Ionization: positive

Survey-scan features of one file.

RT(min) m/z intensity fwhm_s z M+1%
16.93 567.555 3.9e1 4 - -
16.93 601.526 2.9e1 4 - -
16.93 331.207 1.5e1 5 - -
16.94 595.596 3.9e1 6 - -
16.94 644.588 3.9e1 6 - -
16.94 659.625 3.2e1 15 - -
16.94 563.514 2.7e1 3 - -
16.94 525.515 2.3e1 4 - -
16.94 746.743 1.6e1 6 - -
16.95 575.502 3.9e1 7 - -
16.95 574.521 3.8e1 7 - -
16.95 629.559 3.5e1 7 - -
16.95 357.263 4.3e1 8 - -
16.95 579.554 4.1e1 3 - -
16.95 565.194 2.9e1 2 - -
16.95 643.575 2.7e1 3 - -
16.95 519.130 2.7e1 3 - -
16.96 581.578 4.3e1 8 - -
16.96 690.677 3.3e1 3 - -
16.96 569.581 2.6e1 11 - -
16.96 341.265 1.9e1 11 - -
16.96 454.362 1.4e1 5 - -
16.97 548.502 4.1e1 7 - -
16.97 549.508 3.3e1 4 - -
16.97 484.372 2.0e1 4 - -
16.97 124.087 1.3e1 3 - -
16.98 657.609 2.4e1 4 - -
16.98 149.020 2.0e1 4 - -
16.99 573.503 2.5e1 3 - -
16.99 265.963 1.9e1 4 - -
17.00 660.634 5.2e1 6 - -
17.00 512.502 2.7e1 6 - -
17.01 751.517 2.4e1 2 - -
17.01 663.652 2.4e1 6 - -
17.01 638.650 5.1e1 8 - -
17.01 957.544 4.9e1 4 1 56
17.01 393.293 3.1e1 5 - -
17.01 575.528 3.0e1 7 - -
17.01 707.496 2.5e1 5 - -
17.01 708.713 2.3e1 4 - -
17.01 466.425 1.2e1 3 - -
17.02 631.562 4.9e1 4 - -
17.02 674.636 4.8e1 3 - -
17.02 577.539 4.6e1 19 - -
17.02 572.494 4.3e1 11 - -
17.02 672.626 4.1e1 5 - -
17.02 429.315 3.2e1 3 - -
17.02 765.475 3.0e1 3 - -
17.02 520.471 2.8e1 8 - -
17.02 485.366 1.3e1 4 - -
17.03 630.579 5.0e1 9 - -
17.03 635.605 3.5e1 6 - -
17.03 445.318 3.2e1 5 - -
17.03 597.605 2.5e1 9 - -
17.04 975.530 3.0e1 5 - -
17.04 525.511 2.1e1 5 - -
17.05 685.430 5.2e1 4 - -
17.05 698.643 4.6e1 6 - -
17.05 583.580 2.7e1 6 - -
17.05 625.636 2.4e1 3 - -
17.05 507.452 2.2e1 7 - -
17.05 497.471 1.8e1 5 - -
17.06 690.655 3.8e1 4 - -
17.06 653.656 2.5e1 4 - -
17.06 708.495 2.3e1 7 - -
17.06 761.560 1.5e1 5 - -
17.06 573.491 3.6e1 8 - -
17.06 585.495 3.2e1 7 - -
17.06 655.578 2.7e1 8 - -
17.06 129.987 2.2e1 12 - -
17.06 415.291 2.0e1 6 - -
17.07 933.500 4.9e1 3 - -
17.07 526.528 4.4e1 11 - -
17.07 146.980 4.1e1 12 - -
17.07 599.507 3.9e1 5 - -
17.07 528.414 3.0e1 9 - -
17.07 112.086 2.6e1 10 - -
17.07 740.672 2.2e1 4 - -
17.07 521.482 2.1e1 5 - -
17.08 702.669 4.6e1 2 - -
17.08 656.604 3.7e1 8 - -
17.08 523.488 3.3e1 5 - -
17.08 597.613 2.8e1 5 - -
17.08 528.533 2.6e1 8 - -
17.08 509.476 1.7e1 6 - -
17.09 652.662 5.2e1 5 - -
17.09 561.503 4.4e1 8 - -
17.09 672.632 4.3e1 5 - -
17.09 563.511 4.1e1 6 - -
17.09 658.615 3.8e1 6 - -
17.09 732.706 3.2e1 7 - -
17.09 641.567 2.5e1 3 - -
17.09 694.486 2.3e1 5 - -
17.10 567.558 5.1e1 23 - -
17.10 654.577 2.9e1 4 - -
17.10 541.530 2.0e1 5 - -
17.11 563.524 5.0e1 8 - -
17.11 628.575 4.9e1 5 - -
17.11 679.665 4.2e1 5 - -
17.11 684.633 3.9e1 6 - -
17.11 598.610 3.4e1 5 - -
17.11 487.356 3.2e1 9 - -
17.11 558.487 2.9e1 5 - -
17.11 698.629 2.9e1 5 - -
17.11 714.678 2.8e1 5 - -
17.11 671.611 2.7e1 4 - -
17.11 521.472 2.4e1 5 - -
17.11 514.532 1.6e1 3 - -
17.12 601.538 5.1e1 5 - -
17.12 522.496 4.8e1 4 - -
17.12 560.501 4.6e1 6 - -
17.12 535.493 3.7e1 4 - -
17.12 685.626 2.0e1 5 - -
17.12 480.440 1.9e1 5 - -
17.12 413.275 5.4e1 5 - -
17.12 524.502 5.2e1 22 - -
17.12 546.491 4.7e1 2 - -
17.12 534.499 4.0e1 4 - -
17.12 641.590 3.2e1 3 - -
17.12 149.022 2.0e1 3 - -
17.12 440.352 1.9e1 7 - -
17.13 540.539 5.4e1 8 - -
17.13 716.677 4.0e1 4 - -
17.13 549.512 3.9e1 10 - -
17.13 718.704 3.0e1 7 - -
17.13 750.512 3.0e1 3 - -
17.13 705.702 2.1e1 6 - -
17.13 250.182 1.8e1 4 - -
17.13 790.578 1.8e1 4 - -
17.14 587.515 4.3e1 7 - -
17.14 217.104 3.1e1 3 - -
17.14 102.090 2.1e1 8 - -
17.15 686.648 4.8e1 4 - -
17.15 700.649 4.4e1 4 - -
17.15 599.521 3.7e1 7 - -
17.15 533.472 3.5e1 12 - -
17.15 751.500 2.4e1 5 - -
17.15 928.565 1.1e1 3 - -
17.16 602.544 5.2e1 5 - -
17.16 642.585 4.7e1 8 1 63
17.16 574.528 4.5e1 3 - -
17.16 102.127 4.1e1 40 - -
17.16 508.479 3.9e1 6 - -
17.16 645.602 3.9e1 9 - -
17.16 385.284 3.4e1 6 - -
17.16 539.533 3.3e1 6 - -
17.16 669.631 3.2e1 3 - -
17.16 503.399 1.9e1 4 - -
17.16 158.966 1.4e1 5 - -
17.17 633.596 5.0e1 11 - -
17.17 635.615 4.9e1 8 - -
17.17 637.632 4.7e1 6 - -
17.17 651.648 4.3e1 3 - -
17.17 933.506 2.6e1 7 - -
17.17 542.439 2.0e1 4 - -
17.17 589.537 5.0e1 9 - -
17.17 551.522 4.9e1 13 - -
17.17 702.664 4.9e1 6 - -
17.17 407.327 1.8e1 7 - -
17.18 512.503 4.2e1 5 - -
17.19 656.594 4.8e1 10 - -
17.19 401.283 4.4e1 12 - -
17.19 693.665 3.3e1 6 - -
17.19 103.958 2.5e1 13 - -
17.19 408.365 2.5e1 3 - -
17.19 489.336 2.4e1 8 - -
17.19 481.433 1.4e1 6 - -
17.19 500.528 1.4e1 6 - -
17.20 539.521 4.1e1 3 - -
17.20 553.535 3.9e1 6 - -
17.20 587.525 3.4e1 5 - -
17.20 261.127 2.0e1 5 - -
17.20 410.353 1.5e1 4 - -
17.21 419.320 4.4e1 6 - -
17.21 653.608 4.2e1 4 - -
17.21 112.089 3.1e1 3 - -
17.21 685.645 2.3e1 7 - -
17.21 738.704 1.5e1 3 - -
17.22 399.306 4.3e1 9 - -
17.22 614.557 4.1e1 2 - -
17.22 559.483 3.6e1 11 - -
17.22 112.085 2.3e1 4 - -
17.23 652.656 5.4e1 9 - -
17.23 560.510 5.3e1 6 - -
17.23 704.694 5.1e1 4 - -
17.23 561.502 4.5e1 6 - -
17.23 684.633 4.4e1 12 - -
17.23 487.354 4.1e1 5 - -
17.23 537.505 3.9e1 15 - -
17.23 547.485 3.4e1 13 - -
17.23 545.465 2.7e1 3 - -
17.23 631.570 4.7e1 6 - -
17.23 612.620 4.5e1 3 - -
17.23 415.296 2.1e1 6 - -
17.23 620.448 1.2e1 4 - -
17.24 666.664 5.1e1 5 - -
17.24 663.656 4.0e1 4 - -
17.24 573.491 3.3e1 5 - -
17.24 542.543 3.1e1 8 - -
17.24 406.324 2.8e1 6 - -
17.24 103.955 2.4e1 9 - -
17.24 479.429 1.7e1 6 - -
17.25 574.525 4.4e1 8 - -
17.25 640.665 2.4e1 4 - -
17.25 488.367 1.9e1 6 - -
17.26 570.462 4.4e1 11 1 58
17.26 613.533 2.7e1 3 - -
17.26 528.405 2.4e1 3 - -
17.26 327.245 2.1e1 4 - -
17.26 513.404 1.5e1 7 - -
17.26 541.425 1.3e1 4 - -
17.26 111.017 1.3e1 5 - -
17.27 443.326 4.4e1 3 - -
17.27 429.313 4.4e1 11 - -
17.27 651.659 3.6e1 5 - -
17.27 525.504 3.1e1 13 - -
17.27 521.465 2.8e1 6 - -
17.27 509.463 2.3e1 5 - -
17.27 466.404 2.3e1 7 - -
17.27 491.421 1.3e1 5 - -
17.28 357.259 4.8e1 15 - -
17.28 631.581 4.1e1 6 - -
17.28 265.960 2.4e1 15 - -
17.28 507.449 2.3e1 5 - -
17.28 470.450 1.0e1 4 - -
17.28 628.567 4.5e1 10 - -
17.28 401.293 4.5e1 5 - -
17.28 706.492 2.5e1 4 - -
17.29 182.188 4.8e1 3 - -
17.29 674.652 4.8e1 3 - -
17.29 705.535 2.6e1 4 - -
17.29 452.400 2.3e1 4 - -
17.30 664.665 4.7e1 4 - -
17.30 722.507 4.5e1 5 - -
17.30 635.619 4.4e1 4 - -
17.30 844.631 4.4e1 7 1 70
17.30 702.676 4.3e1 12 - -
17.30 1348.875 3.3e1 3 1 58
17.30 508.477 3.2e1 7 - -
17.30 494.464 2.8e1 3 - -
17.30 547.474 2.7e1 3 - -
17.30 1357.928 2.2e1 4 - -
17.30 489.330 2.0e1 4 - -
17.31 670.607 4.2e1 7 - -
17.31 612.531 2.9e1 8 - -
17.31 438.381 2.6e1 11 - -
17.31 619.431 2.4e1 4 - -
17.31 484.371 1.8e1 6 - -
17.31 493.440 1.7e1 10 - -
17.31 1371.969 1.6e1 4 - -
17.32 510.488 4.3e1 12 - -
17.32 643.570 4.0e1 6 - -
17.32 599.505 3.1e1 5 - -
17.32 1370.948 3.0e1 3 - -
17.32 694.710 2.9e1 5 - -
17.32 102.092 2.1e1 4 - -
17.33 512.505 3.2e1 3 - -
17.33 746.737 2.2e1 6 - -
17.33 555.571 2.2e1 5 - -
17.34 548.511 5.1e1 18 - -
17.34 656.592 5.0e1 3 - -
17.34 549.498 4.1e1 5 - -
17.34 720.705 3.6e1 3 - -
17.34 441.309 3.3e1 4 - -
17.34 463.395 1.6e1 4 - -
17.34 522.498 4.1e1 7 - -
17.34 696.647 3.2e1 9 - -
17.34 687.638 3.0e1 4 - -
17.35 217.101 3.2e1 13 - -
17.35 749.507 2.7e1 4 - -
17.35 585.507 2.7e1 4 - -
17.35 532.468 2.7e1 6 - -
17.35 761.566 1.9e1 5 - -
17.35 478.428 1.9e1 11 - -
17.36 682.639 4.1e1 7 - -
17.36 265.964 2.7e1 6 - -
17.36 675.663 2.5e1 3 - -
17.36 518.468 2.3e1 3 - -
17.36 544.471 2.3e1 6 - -
17.37 581.580 5.3e1 3 - -
17.37 496.449 4.6e1 4 - -
17.37 686.649 4.6e1 4 - -
17.37 534.494 4.3e1 4 - -
17.37 560.507 4.1e1 5 - -
17.37 716.692 3.7e1 4 - -
17.37 492.434 2.3e1 5 - -
17.37 408.357 2.2e1 5 - -
17.37 734.730 1.8e1 5 - -
17.37 491.422 1.6e1 5 - -
17.38 540.534 4.9e1 8 - -
17.38 445.308 3.5e1 4 - -
17.38 541.545 2.3e1 4 - -
17.38 556.580 1.6e1 4 - -
17.38 527.414 1.5e1 3 - -
17.39 536.500 5.2e1 5 - -
17.39 680.689 4.2e1 6 - -
17.39 689.674 2.5e1 6 - -
17.39 556.461 2.4e1 4 - -
17.39 584.495 2.3e1 4 - -
17.40 593.578 5.3e1 5 - -
17.40 573.513 3.0e1 5 - -
17.40 703.553 3.0e1 13 - -
17.40 577.395 2.1e1 6 - -
17.41 567.549 5.2e1 4 - -
17.41 647.605 5.0e1 15 - -
17.41 668.632 4.1e1 11 - -
17.41 506.452 2.3e1 4 - -
17.41 331.202 1.7e1 5 - -
17.41 557.587 1.3e1 4 - -
17.41 743.682 1.2e1 5 - -
17.42 591.549 5.2e1 4 - -
17.42 656.596 5.1e1 10 - -
17.42 631.587 4.5e1 5 - -
17.42 553.544 4.4e1 4 - -
17.42 546.491 3.5e1 12 - -
17.42 473.343 2.2e1 4 - -
17.42 685.608 1.8e1 4 - -
17.43 672.622 4.9e1 5 - -
17.43 521.482 3.2e1 5 - -
17.43 539.532 3.0e1 6 - -
17.43 555.567 2.8e1 5 - -
17.43 511.494 2.7e1 5 - -
17.43 124.088 2.1e1 12 - -
17.43 444.333 1.3e1 3 - -
17.44 633.607 5.2e1 3 - -
17.44 548.504 5.2e1 5 - -
17.44 512.505 4.1e1 4 1 40
17.44 217.102 3.3e1 4 - -
17.44 158.969 1.4e1 3 - -
17.45 526.527 4.5e1 12 - -
17.45 730.674 4.3e1 4 - -
17.45 569.564 3.2e1 5 - -
17.45 816.643 1.5e1 4 - -
17.45 635.618 5.4e1 6 - -
17.45 671.617 3.1e1 6 - -
17.45 415.298 2.4e1 7 - -
17.45 339.335 2.4e1 3 - -
17.45 478.433 2.0e1 5 - -
17.45 484.479 1.7e1 7 - -
17.46 684.189 4.9e1 6 - -
17.46 587.516 4.6e1 16 - -
17.46 401.285 4.1e1 19 - -
17.46 535.487 3.9e1 6 - -
17.46 698.209 3.8e1 7 - -
17.46 528.413 2.7e1 4 - -
17.46 136.023 1.2e1 5 - -
17.47 628.559 4.3e1 4 - -
17.47 659.599 4.2e1 4 - -
17.47 102.131 3.4e1 5 - -
17.47 556.570 3.2e1 4 - -
17.48 649.634 4.9e1 7 - -
17.48 684.203 4.1e1 6 - -
17.48 489.336 2.5e1 7 - -
17.48 544.469 2.3e1 3 - -
17.48 734.729 2.2e1 8 - -
17.49 633.590 5.2e1 6 - -
17.49 591.543 5.2e1 7 - -
17.49 554.545 4.7e1 5 - -
17.49 718.699 3.2e1 5 - -
17.49 519.465 2.7e1 4 - -
17.49 833.623 1.3e1 3 - -
17.49 476.413 1.2e1 7 - -
17.50 833.461 3.6e1 3 - -
17.50 746.736 2.3e1 5 - -
17.50 729.608 2.2e1 6 - -
17.50 492.445 1.7e1 5 - -
17.50 637.624 4.9e1 4 - -
17.50 560.504 4.5e1 7 - -
17.50 556.548 3.9e1 4 - -
17.50 484.366 1.8e1 4 - -
17.51 674.642 5.4e1 16 - -
17.51 615.549 5.3e1 5 - -
17.51 520.479 4.1e1 8 - -
17.51 517.417 3.7e1 3 - -
17.51 498.496 2.4e1 5 - -
17.51 569.459 2.3e1 7 - -
17.52 631.584 4.9e1 4 - -
17.52 534.494 3.9e1 6 - -
17.52 539.532 3.8e1 4 - -
17.52 406.319 3.0e1 3 - -
17.52 584.496 3.0e1 3 - -
17.52 726.662 2.5e1 5 - -
17.53 763.505 4.9e1 5 - -
17.53 670.611 3.9e1 5 - -
17.53 573.498 3.5e1 11 - -
17.53 821.548 2.2e1 3 - -
17.53 438.374 1.5e1 4 - -
17.54 629.565 4.5e1 15 - -
17.54 681.669 3.4e1 3 - -
17.54 695.481 2.3e1 4 - -
17.54 512.402 1.8e1 5 - -
17.54 514.541 1.3e1 5 - -
17.55 540.544 5.1e1 7 - -
17.55 565.538 5.1e1 19 - -
17.55 536.509 4.7e1 6 - -
17.55 549.507 4.6e1 5 - -
17.55 273.163 3.5e1 3 - -
17.55 547.491 3.5e1 4 - -
17.55 498.490 2.6e1 9 - -
17.55 304.973 1.2e1 5 - -
